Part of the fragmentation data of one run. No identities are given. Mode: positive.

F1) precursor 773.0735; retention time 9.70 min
771.5201  49 / 679.4608  39 / 621.4194  60 / 563.3760  58 / 505.3352  62 / 447.2932  78 / 389.2519  61 / 175.1335  57 / 117.0910  100 / 115.0757  58.

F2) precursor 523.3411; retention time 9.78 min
523.3411  100 / 521.3851  3 / 521.3290  2 / 520.4083  5 / 439.3211  2 / 337.1031  2 / 235.1333  2 / 209.1145  3 / 191.1072  2.

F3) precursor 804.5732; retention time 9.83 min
737.5004  51 / 679.4568  51 / 621.4193  69 / 563.3781  78 / 505.3351  80 / 447.2919  89 / 389.2520  68 / 233.1755  61 / 175.1332  89 / 117.0917  100.

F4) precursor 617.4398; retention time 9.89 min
617.4393  100 / 615.4556  11 / 558.0160  15 / 540.0054  40 / 477.9906  20 / 475.9919  8 / 455.9868  8 / 415.9728  7 / 393.9714  8 / 333.1687  14.

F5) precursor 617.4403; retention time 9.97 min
617.4384  100 / 615.4515  9 / 558.0143  14 / 540.0057  42 / 477.9890  16 / 475.9897  9 / 455.9894  5 / 413.9771  5 / 393.9736  10 / 333.1666  9.

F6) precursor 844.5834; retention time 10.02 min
844.5837  100 / 679.4628  6 / 621.4194  7 / 563.3787  7 / 505.3337  6 / 447.2934  7 / 389.2523  6 / 186.1243  6 / 175.1331  5 / 117.0913  7.

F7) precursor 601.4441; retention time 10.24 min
601.4442  40 / 599.4645  22 / 598.4728  6 / 412.3685  9 / 411.3611  32 / 320.1910  13 / 319.1879  54 / 318.1755  20 / 317.1724  100 / 315.1591  8.

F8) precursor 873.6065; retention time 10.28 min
873.6043  100 / 737.5058  6 / 679.4609  8 / 621.4205  9 / 563.3777  7 / 505.3344  7 / 447.2917  8 / 389.2511  7 / 175.1327  6 / 117.0916  7.

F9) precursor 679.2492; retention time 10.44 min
677.5353  9 / 676.5130  3 / 399.2201  2 / 367.1440  3 / 366.1388  19 / 365.1375  100 / 361.2370  3 / 338.1078  9 / 337.1047  39 / 125.0969  2.

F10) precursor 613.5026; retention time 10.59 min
613.5019  100 / 611.4772  7 / 610.4202  6 / 610.0873  13 / 563.3821  5 / 261.1332  4 / 249.0644  4 / 247.0470  4 / 203.0928  4 / 174.0725  6.

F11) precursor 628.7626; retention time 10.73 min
628.7626  100 / 626.5023  21 / 625.5006  32 / 505.3374  11 / 447.2922  10 / 317.1728  20 / 249.0623  14 / 232.1132  13 / 203.0922  18 / 174.0728  18.

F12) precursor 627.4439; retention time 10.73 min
625.5001  100 / 624.0357  32 / 621.4142  14 / 389.2518  17 / 317.1709  26 / 261.1353  16 / 232.1143  31 / 203.0938  32 / 174.0720  25 / 155.0810  15.

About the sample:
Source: Homo sapiens
Acquired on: maXis
Preparation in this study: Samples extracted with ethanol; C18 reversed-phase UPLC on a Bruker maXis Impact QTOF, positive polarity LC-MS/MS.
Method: C18 RP-UPLC maXis Impact positive mode
Material: feces
Clinical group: healthy late preterm infant
Keywords: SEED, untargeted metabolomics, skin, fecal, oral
